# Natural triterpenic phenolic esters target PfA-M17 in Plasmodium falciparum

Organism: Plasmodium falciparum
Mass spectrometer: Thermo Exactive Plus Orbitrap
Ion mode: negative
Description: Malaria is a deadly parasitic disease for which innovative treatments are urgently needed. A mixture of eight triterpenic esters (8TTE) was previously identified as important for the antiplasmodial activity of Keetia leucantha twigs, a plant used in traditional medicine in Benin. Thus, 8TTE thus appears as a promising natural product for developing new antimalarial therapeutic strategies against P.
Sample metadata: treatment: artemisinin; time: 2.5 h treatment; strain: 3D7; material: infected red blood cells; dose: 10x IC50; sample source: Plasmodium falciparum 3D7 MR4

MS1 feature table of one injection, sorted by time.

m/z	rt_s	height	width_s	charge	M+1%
552.951	443	9.5e5	6	1	7
141.016	445	2.6e6	3	-	-
429.056	445	6.8e5	6	1	12
519.050	445	6.4e5	5	1	13
178.972	445	2.3e6	6	-	-
204.123	445	9.8e5	7	1	9
261.027	446	1.3e6	10	-	-
216.927	447	1.6e6	13	-	-
314.904	447	1.0e6	16	-	-
153.103	447	8.1e5	8	1	8
141.016	448	3.9e6	5	-	-
174.946	448	8.5e5	35	-	-
177.040	448	7.6e5	6	-	-
288.217	449	8.4e5	5	1	17
150.055	451	1.0e6	5	-	-
130.944	451	4.4e5	14	-	-
217.002	451	1.5e6	9	1	7
304.229	451	1.1e6	9	1	16
172.134	452	9.4e5	4	-	-
372.080	452	6.1e5	5	1	12
221.102	452	4.7e5	6	-	-
201.024	452	4.2e5	10	1	6
274.103	453	3.4e6	5	1	11
275.196	456	2.2e6	3	1	12
265.168	456	1.9e6	7	1	12
344.243	456	1.5e6	4	1	19
218.102	456	9.8e5	4	1	9
331.259	456	8.7e5	4	1	18
127.039	456	6.7e5	4	-	-
272.186	456	6.3e5	6	1	16
221.102	456	6.2e5	5	1	10
203.092	456	5.5e5	9	1	9
217.107	456	5.3e5	4	1	12
330.227	456	4.5e5	4	1	19
232.118	456	4.3e5	5	1	10
158.081	456	4.1e5	4	-	-
193.034	457	2.4e6	5	1	6
345.274	457	2.2e6	4	1	20
273.217	457	1.5e6	4	1	18
310.201	457	1.1e6	5	1	20
327.168	457	8.9e5	3	1	13
235.118	457	7.6e5	5	1	10
332.243	457	7.4e5	4	1	19
285.254	457	7.1e5	4	1	16
229.191	457	6.9e5	4	-	-
290.196	457	6.8e5	4	1	16
174.113	457	5.6e5	5	-	-
228.159	457	4.6e5	5	1	11
214.180	457	4.1e5	4	-	-
325.114	457	4.3e6	3	1	14
127.001	457	1.8e6	4	-	-
158.118	457	1.5e6	4	1	8
387.008	457	1.4e6	4	1	8
119.034	457	1.3e6	19	-	-
202.144	457	1.3e6	5	1	11
348.193	457	1.1e6	3	1	17
402.090	457	8.6e5	6	1	13
423.091	457	8.4e5	3	1	12
290.151	457	8.0e5	2	-	-
121.031	457	7.5e5	5	-	-
142.971	457	4.8e5	3	-	-
346.177	457	4.2e5	3	-	-
89.024	458	3.4e6	5	1	3
176.935	458	3.4e6	3	-	-
216.927	458	3.0e6	3	-	-
140.976	458	2.4e6	3	-	-
174.956	458	2.1e6	4	-	-
219.086	458	2.0e6	5	1	10
326.987	458	1.9e6	3	1	6
356.998	458	1.9e6	3	-	-
130.050	458	1.4e6	3	1	6
164.956	458	1.3e6	3	-	-
122.975	458	1.1e6	13	-	-
174.946	458	1.0e6	3	-	-
159.065	458	1.0e6	5	1	8
260.974	458	8.2e5	3	-	-
116.928	458	7.9e5	5	-	-
222.998	458	7.6e5	3	-	-
211.000	458	7.3e5	3	-	-
122.965	458	6.8e5	4	-	-
349.053	458	6.1e5	4	1	12
314.904	458	6.1e5	3	-	-
139.980	458	5.8e5	3	-	-
341.024	458	5.6e5	3	-	-
326.096	458	5.2e5	3	-	-
198.917	458	4.8e5	3	-	-
187.000	458	4.0e5	3	-	-
155.001	458	2.8e6	6	1	3
223.019	458	1.4e6	4	1	7
185.042	458	1.2e6	3	1	8
201.016	458	7.6e5	3	-	-
171.027	458	6.2e5	3	-	-
311.014	458	5.7e5	3	-	-
146.045	458	4.5e5	4	-	-
128.035	458	4.1e5	6	-	-
154.928	459	3.0e6	3	-	-
272.088	459	2.7e6	4	1	11
290.087	459	1.6e6	3	1	12
321.230	459	1.5e6	4	1	18
156.924	459	9.4e5	4	-	-
173.056	459	8.5e5	4	1	7
267.165	459	5.9e5	7	1	15
320.198	459	4.2e5	5	1	20
132.946	459	2.5e6	2	-	-
195.042	459	1.9e6	3	1	7
326.063	459	1.5e6	4	1	13
284.154	459	1.3e6	3	1	11
116.972	459	1.2e6	3	-	-
211.073	459	9.5e5	4	1	10
322.170	459	5.2e5	3	-	-
316.215	459	4.8e5	6	1	16
118.969	459	4.4e5	3	-	-
216.092	460	2.3e6	3	1	9
249.173	460	1.5e6	4	1	12
250.157	460	7.7e5	4	1	12
286.133	460	4.1e5	2	-	-
134.894	461	1.2e6	3	-	-
214.113	461	4.3e5	4	1	10
204.091	461	1.2e6	23	1	8
92.928	461	9.1e5	5	-	-
134.943	461	8.4e5	7	-	-
94.925	461	6.2e5	5	-	-
87.045	462	4.5e6	2	-	-
197.807	462	3.6e6	6	1	2
195.810	462	3.0e6	5	1	2
96.969	463	3.4e6	3	-	-
171.006	463	2.6e6	2	-	-
87.045	464	4.5e6	2	-	-
146.045	465	1.5e6	2	-	-
87.045	465	4.2e6	2	-	-
268.982	466	4.6e5	7	1	4
206.982	467	4.7e5	7	-	-
172.009	467	4.0e5	7	-	-
146.045	467	2.7e6	3	1	6
87.045	469	4.4e6	2	-	-
89.024	470	1.1e6	2	-	-
257.163	471	2.5e6	11	1	1
290.087	471	4.6e5	8	1	13
125.000	473	1.1e6	2	-	-
94.925	473	4.2e5	7	-	-
87.045	474	4.1e6	3	-	-
229.011	474	6.4e5	3	-	-
195.810	475	1.2e6	3	-	-
141.016	476	8.2e5	2	-	-
155.001	476	3.3e6	3	-	-
125.000	477	3.6e6	4	1	3
90.027	477	3.1e6	3	1	1
195.810	477	2.3e6	3	-	-
233.077	477	9.9e5	6	1	7
179.055	477	8.8e5	3	-	-
134.943	477	4.3e5	28	-	-
96.969	477	4.5e6	4	-	-
157.025	477	2.2e6	4	1	7
146.982	477	1.8e6	4	1	3
203.066	477	1.2e6	4	1	6
201.037	477	9.7e5	3	-	-
187.000	477	6.5e5	4	-	-
194.946	477	5.1e5	10	-	-
239.043	477	5.0e5	4	1	8
171.027	478	2.0e6	4	1	5
134.894	478	1.0e6	15	-	-
122.975	479	1.1e6	14	1	3
94.925	479	7.3e5	4	-	-
103.040	479	1.8e6	5	-	-
128.035	480	1.4e6	2	-	-
92.927	480	1.4e6	6	-	-
116.972	480	1.3e6	4	-	-
211.073	480	1.3e6	4	-	-
154.928	480	1.0e6	7	-	-
217.002	480	8.9e5	4	-	-
216.092	481	2.8e6	30	1	10
94.980	481	5.9e5	5	-	-
144.029	481	4.7e5	2	-	-
250.157	481	4.7e5	29	-	-
229.011	483	3.4e6	13	-	-
152.002	483	5.8e5	6	-	-
185.993	484	1.6e6	3	1	6
119.034	484	9.5e5	4	-	-
144.029	485	4.0e6	5	1	6
164.011	485	2.7e6	5	1	6
126.019	485	2.4e6	5	1	5
129.038	485	4.0e6	4	1	3
210.037	485	1.4e6	5	1	9
226.011	485	1.0e6	5	1	6
257.077	485	4.5e5	4	-	-
334.032	487	2.5e6	6	1	13
116.972	487	1.7e6	6	-	-
184.001	487	1.4e6	2	-	-
211.000	487	1.0e6	7	1	6
246.977	487	6.9e5	7	-	-
290.042	487	4.1e5	6	-	-
154.928	487	1.1e6	9	-	-
265.168	487	7.5e5	45	-	-
370.008	487	5.2e5	7	1	14
321.230	488	9.8e5	32	1	16
217.002	489	1.4e6	9	-	-
110.985	490	2.8e6	7	1	1
287.051	490	9.6e5	5	1	13
168.943	490	6.0e5	7	-	-
192.987	490	4.6e5	7	-	-
154.992	490	4.1e5	7	-	-
132.946	492	9.2e5	25	-	-
184.001	492	4.2e6	15	1	3
289.032	492	1.6e6	11	1	7
284.154	492	8.4e5	36	-	-
156.924	492	4.4e5	54	-	-
130.944	492	4.2e5	94	-	-
103.040	493	4.0e6	7	-	-
154.928	493	1.4e6	37	-	-
259.021	494	2.2e6	10	1	6
103.040	495	4.0e6	4	-	-
195.042	495	2.0e6	59	-	-
89.024	495	3.6e6	6	-	-
92.928	495	1.4e6	15	-	-
197.039	495	6.3e5	59	1	8
286.151	496	5.6e5	34	-	-
267.064	496	3.7e6	15	1	9
94.925	498	1.0e6	33	-	-
252.172	498	5.3e5	33	-	-
171.006	499	9.5e5	9	1	4
92.928	502	1.4e6	13	-	-
89.024	502	3.6e6	2	-	-
213.070	502	7.9e5	54	-	-
103.040	504	4.3e6	4	-	-
203.082	506	4.4e6	6	1	12
239.058	506	7.6e5	6	1	11
89.024	507	3.7e6	12	-	-
247.092	507	3.4e6	6	1	10
265.049	507	6.6e5	5	1	10
285.084	507	4.2e5	6	1	14
283.069	507	3.9e5	5	1	10
211.073	508	2.3e6	54	1	9
116.972	508	2.2e6	42	1	3
160.998	508	1.2e6	44	1	5
251.070	509	4.9e5	6	1	11
229.011	511	7.7e5	9	-	-
114.895	511	4.1e5	6	-	-
196.091	512	6.0e5	51	-	-
259.021	514	2.3e6	16	1	7
215.032	514	4.1e5	9	-	-
217.082	515	1.2e6	6	1	8
150.055	515	4.0e5	47	-	-
322.043	515	1.6e6	9	1	9
116.928	516	8.1e5	69	-	-
194.094	517	1.8e6	51	-	-
328.057	518	9.4e5	6	1	9
209.003	521	4.1e5	44	-	-
89.024	522	3.1e6	28	-	-
160.061	523	7.3e5	6	1	7
127.001	529	2.2e6	50	1	4
223.019	532	3.9e6	47	-	-
185.042	532	3.2e6	28	-	-
178.972	532	2.0e6	43	-	-
156.990	532	1.3e6	78	-	-
305.022	532	4.8e5	44	-	-
267.064	533	8.8e5	9	1	9
219.086	535	2.5e6	66	-	-
250.993	535	6.8e5	15	-	-
168.990	536	4.1e6	8	-	-
273.037	540	4.2e5	12	1	9
153.016	540	1.1e6	8	1	6
197.042	541	4.0e5	11	-	-
198.051	545	6.0e5	6	1	12
130.050	546	1.2e6	6	1	5
143.991	547	2.7e6	3	-	-
146.965	547	2.5e6	2	-	-
143.991	549	3.7e6	7	1	2
119.946	549	5.7e5	9	-	-
181.946	549	4.8e5	9	-	-
103.040	550	4.1e6	2	-	-
124.983	550	2.5e6	5	-	-
188.017	550	1.7e6	8	-	-
97.965	550	5.4e5	8	-	-
174.001	550	5.0e5	8	-	-
225.993	550	4.4e5	9	-	-
146.965	555	8.2e5	4	-	-
96.969	556	2.9e6	6	-	-
155.009	556	1.2e6	6	1	6
308.124	556	5.0e5	8	1	17
159.065	558	1.1e6	63	1	9
217.002	559	2.7e6	70	-	-
155.032	560	8.5e5	24	-	-
169.047	563	1.5e6	24	-	-
113.022	563	6.1e5	19	-	-
181.009	564	1.3e6	23	1	6
185.042	564	3.5e6	23	-	-
217.002	564	2.9e6	11	-	-
99.006	564	1.1e6	18	-	-
115.040	564	1.1e6	12	-	-
87.008	565	2.4e6	11	-	-
197.042	566	4.4e5	12	1	8
158.118	566	4.5e6	4	-	-
121.031	566	7.1e5	88	-	-
87.008	568	3.1e6	3	-	-
267.064	569	6.6e5	9	1	9
200.165	569	3.6e6	16	-	-
201.025	569	1.3e6	76	-	-
100.040	570	1.3e6	64	1	5
181.071	570	4.4e5	66	-	-
299.005	572	5.5e5	25	1	10
282.167	572	5.1e5	20	-	-
296.183	574	7.5e5	14	-	-
169.011	575	2.8e6	10	1	6
213.037	575	6.2e5	7	1	8
197.006	576	6.1e5	5	1	7
158.118	579	2.6e6	3	-	-
993.652	581	9.8e5	9	1	35
540.052	582	1.2e6	8	1	16
662.601	582	2.8e6	9	1	10
994.154	583	7.5e5	9	-	-
218.139	585	3.3e6	6	-	-
217.002	588	2.8e6	11	-	-
223.019	588	2.1e6	5	-	-
158.118	590	3.9e6	54	-	-
201.025	590	1.3e6	20	-	-
218.139	594	3.5e6	6	-	-
223.019	594	2.8e6	6	-	-
230.175	594	1.2e6	13	-	-
215.184	594	4.0e6	10	-	-
313.080	596	1.0e6	12	-	-
223.019	597	3.0e6	4	1	7
185.042	597	2.5e6	58	-	-
181.009	597	9.0e5	55	-	-
178.972	597	8.5e5	57	-	-
171.027	597	4.2e5	90	-	-
218.138	597	3.6e6	38	-	-
127.001	597	5.6e5	123	-	-
320.091	598	9.5e5	6	1	11
201.025	600	1.4e6	7	-	-
282.168	600	7.9e5	43	1	15
201.168	600	6.1e5	44	-	-
173.002	601	5.9e5	7	1	6
213.017	606	8.7e5	9	-	-
217.002	607	3.2e6	45	-	-
305.022	607	4.4e5	79	-	-
223.019	607	2.9e6	13	-	-
276.217	609	5.4e5	202	-	-
214.175	609	4.4e5	15	-	-
373.306	610	9.2e5	50	-	-
223.019	617	2.7e6	11	-	-
298.162	617	6.6e5	51	1	16
214.175	617	4.9e5	10	-	-
214.175	618	5.8e5	15	-	-
147.066	621	2.0e6	11	-	-
312.157	621	5.0e5	48	-	-
405.030	623	8.1e5	7	1	13
214.186	625	4.1e5	8	-	-
378.186	627	5.8e5	50	-	-
115.040	628	7.0e5	34	-	-
242.175	628	8.9e5	38	-	-
275.201	630	1.4e6	45	1	14
429.368	630	8.8e5	36	-	-
274.201	631	1.1e6	49	-	-
155.032	631	8.9e5	54	-	-
372.169	631	4.2e5	52	-	-
223.019	632	2.7e6	11	-	-
310.168	633	1.3e6	47	1	13
390.285	633	9.8e5	45	1	20
451.350	634	6.0e5	41	-	-
270.170	637	8.2e5	388	-	-
260.113	637	4.3e5	18	1	15
123.021	638	4.7e5	39	-	-
362.049	639	3.9e6	5	1	11
369.020	639	1.6e6	5	1	11
695.084	639	1.5e6	4	1	23
445.015	639	5.1e5	5	1	11
717.066	640	5.8e5	5	1	21
337.043	642	5.4e5	5	1	11
141.091	642	7.4e5	329	-	-
229.191	642	4.2e5	16	-	-
665.103	642	4.0e5	3	-	-
248.032	643	3.1e6	2	1	10
174.898	643	2.5e6	2	-	-
289.212	643	2.1e6	15	1	13
346.259	643	5.5e5	6	1	23
272.186	643	4.4e5	16	1	14
339.038	644	3.0e6	5	1	8
294.254	644	2.2e6	5	1	18
285.217	644	2.2e6	5	1	17
210.149	644	9.7e5	5	1	13
285.254	644	8.7e5	5	1	19
343.040	644	8.2e5	4	1	11
254.175	644	8.2e5	5	1	17
128.951	644	7.9e5	4	-	-
483.183	644	6.8e5	5	1	21
299.269	644	6.1e5	3	1	16
302.196	644	5.7e5	5	1	15
359.254	644	5.3e5	8	1	21
341.024	644	5.3e5	4	-	-
229.011	644	4.8e5	5	-	-
128.035	644	4.2e5	5	-	-
158.526	644	4.0e5	5	2	16
158.025	644	4.3e6	5	1	1
172.900	644	2.6e6	5	-	-
226.144	644	1.9e6	31	1	14
359.290	644	1.5e6	5	1	21
240.160	644	1.4e6	5	1	14
212.128	644	1.4e6	5	1	12
290.196	644	1.3e6	5	1	15
344.243	644	1.2e6	5	1	13
